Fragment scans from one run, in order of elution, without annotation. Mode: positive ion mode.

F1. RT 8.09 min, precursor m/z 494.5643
strong (>30%): 494.5672
medium (5-30%): 79.0561 85.1040 99.0881 229.1168 242.2460 254.3053 492.5107
weak (<5%): 81.0740 97.1035 134.9919 143.0032 147.0795 191.1545 284.2813 359.2919 363.2180 383.0223 427.2646 451.4689 493.0618

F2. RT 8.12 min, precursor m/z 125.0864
strong (>30%): 83.0612 84.0600 125.0871
medium (5-30%): 81.0549 107.0654

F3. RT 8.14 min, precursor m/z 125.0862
strong (>30%): 83.0635 125.0858
medium (5-30%): 81.0488 82.0671 84.0561 97.0461 97.0778 106.0669 107.0595 108.0608

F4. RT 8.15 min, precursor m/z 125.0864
strong (>30%): 83.0621 107.0634 125.0843
medium (5-30%): 81.0718 83.0480 84.0502 84.0649 96.0474 110.0781

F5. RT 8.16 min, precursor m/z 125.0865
strong (>30%): 83.0634 107.0601 125.0854
medium (5-30%): 80.0510 84.0663 85.0532
weak (<5%): 85.0976

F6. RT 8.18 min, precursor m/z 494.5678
strong (>30%): 494.5666
medium (5-30%): 254.2862
weak (<5%): 95.0888 100.1155 113.0008 147.1212 155.9896 156.0848 157.0181 186.9094 208.1360 242.2807 270.2849 282.3083 324.3185 330.9063 353.3979 450.5027 477.3738 491.4944 492.5142

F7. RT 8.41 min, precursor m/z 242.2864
strong (>30%): 242.2873
medium (5-30%): 86.0630 105.0696 111.0401 129.0508 144.0918 180.9496
weak (<5%): 130.0549 200.1396

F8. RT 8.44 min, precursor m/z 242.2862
strong (>30%): 242.2831
medium (5-30%): 95.0622 95.0867 111.0841 129.0485 141.0390 147.1216 199.2182 200.1198 216.0685

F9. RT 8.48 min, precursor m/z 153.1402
strong (>30%): 153.1414
medium (5-30%): 81.0473 95.0624 96.0811 98.0692 109.0525 109.0790 110.0710 112.1106 114.0911 125.0687 135.0606 138.1161
weak (<5%): 108.0814

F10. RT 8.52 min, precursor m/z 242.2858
strong (>30%): 242.2868
medium (5-30%): 115.0171 118.9477 129.0483 133.0824 162.1065 171.0820

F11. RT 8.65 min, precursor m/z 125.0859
strong (>30%): 83.0632 107.0621 125.0848
medium (5-30%): 81.0544 82.0650 84.0469 84.0575 123.0735

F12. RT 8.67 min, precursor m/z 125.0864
strong (>30%): 83.0626 84.0571
medium (5-30%): 84.0997 96.0692 97.0473 107.0614 108.0575 109.0665

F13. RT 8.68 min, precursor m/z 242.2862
strong (>30%): 242.2882
medium (5-30%): 129.0477 138.1335 174.0684 199.1152 213.1367 224.1060

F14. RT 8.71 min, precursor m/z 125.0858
strong (>30%): 83.0631 84.0572
medium (5-30%): 80.0503 84.0841 107.0619 123.0112

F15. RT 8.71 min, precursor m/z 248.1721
strong (>30%): 124.0890
medium (5-30%): 83.0629 107.0620 148.0904 165.1170 189.1195
weak (<5%): 84.0636 94.0420 125.0930 205.1458 206.1443 209.1428

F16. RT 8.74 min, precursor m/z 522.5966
strong (>30%): 522.6031
medium (5-30%): 86.0991 95.0847 125.0029 184.0769 520.3422
weak (<5%): 104.1087 226.2508 271.3220 282.3185 299.2503 313.2730 339.0921 350.3737 385.2786 405.2534 479.8700 503.5107 506.3195 508.0525 517.1998 519.3235

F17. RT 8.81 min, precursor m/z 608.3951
strong (>30%): 86.0980 125.0010 184.0753
medium (5-30%): 185.0787
weak (<5%): 81.0732 85.0305 87.0992 95.0853 98.9841 104.1100 116.9981 126.0046 169.1056 184.0092 282.2788 404.1766 425.3210 467.4288

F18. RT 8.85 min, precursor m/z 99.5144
strong (>30%): 97.0121
medium (5-30%): 88.0071 89.0061 92.9991 98.0064

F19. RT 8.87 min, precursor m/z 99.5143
strong (>30%): 97.0108 98.0097
medium (5-30%): 79.0026 88.0048 92.9485

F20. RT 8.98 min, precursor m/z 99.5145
strong (>30%): 92.9501 97.0126
medium (5-30%): 74.9397 86.0017 88.0077 93.9493

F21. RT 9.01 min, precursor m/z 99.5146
strong (>30%): 92.9519 97.0133 98.0100
medium (5-30%): 74.9333 93.9529 96.9508

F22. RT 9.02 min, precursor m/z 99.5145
strong (>30%): 97.0142 98.0120
medium (5-30%): 74.9388 87.0020 88.0061 92.9485 95.0079 96.9674 97.0700

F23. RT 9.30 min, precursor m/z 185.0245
strong (>30%): 84.9604 116.9746 117.9823 119.9615
medium (5-30%): 76.9295 82.0544 90.9511 91.9399 97.0611 98.9858 112.9527 113.9676 114.9615 120.9882 121.9921 126.9677 129.9790 134.9638 134.9836 137.9819 138.9971 144.0029 148.0897 148.9341 148.9826 174.9017 178.9853 180.0196

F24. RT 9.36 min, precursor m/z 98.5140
strong (>30%): 96.0112
medium (5-30%): 74.9414 74.9953 86.0088 87.0065 87.0578 88.9490 90.9505 95.0138

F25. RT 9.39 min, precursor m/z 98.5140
strong (>30%): 87.0061 90.9497 96.0119
medium (5-30%): 74.9997 84.0042 88.9532

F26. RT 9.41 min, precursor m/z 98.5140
strong (>30%): 84.0046 87.0064 96.0123
medium (5-30%): 74.9982 78.0005 88.9540 90.9483

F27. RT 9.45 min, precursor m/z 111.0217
strong (>30%): 87.0052 88.0067 96.0112 97.0116 99.9487 106.0165
medium (5-30%): 90.9487 97.0623 98.0089 100.9550 102.9484 105.9821 106.9642 107.0126 108.9606
weak (<5%): 82.9379

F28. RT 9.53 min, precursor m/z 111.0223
strong (>30%): 87.0062 96.0116 97.0119 106.0169
medium (5-30%): 88.0079 88.9541 90.9499 98.0120 99.9501 101.9511 105.0153 108.9618
weak (<5%): 74.9961 78.0004 84.0037 84.9291 86.0189 86.9264 86.9442 89.0049 98.9568 99.0108 105.1317 106.9617 106.9870

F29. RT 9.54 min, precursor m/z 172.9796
strong (>30%): 90.9058
medium (5-30%): 78.9988 84.9598 90.9501 92.9039 96.9371 102.9470 103.9567 107.9522 108.9126 109.9737 114.9539 116.9292 117.9506 122.0161 124.0285 126.9251 126.9455 126.9991 130.9690 131.9351 149.9622 150.0244 158.9571

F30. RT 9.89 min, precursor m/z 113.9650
strong (>30%): 90.9501
medium (5-30%): 79.0547 96.0799 100.9443 108.9620 110.9637
weak (<5%): 102.9567

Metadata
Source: Mus musculus
Mass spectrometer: maXis
Study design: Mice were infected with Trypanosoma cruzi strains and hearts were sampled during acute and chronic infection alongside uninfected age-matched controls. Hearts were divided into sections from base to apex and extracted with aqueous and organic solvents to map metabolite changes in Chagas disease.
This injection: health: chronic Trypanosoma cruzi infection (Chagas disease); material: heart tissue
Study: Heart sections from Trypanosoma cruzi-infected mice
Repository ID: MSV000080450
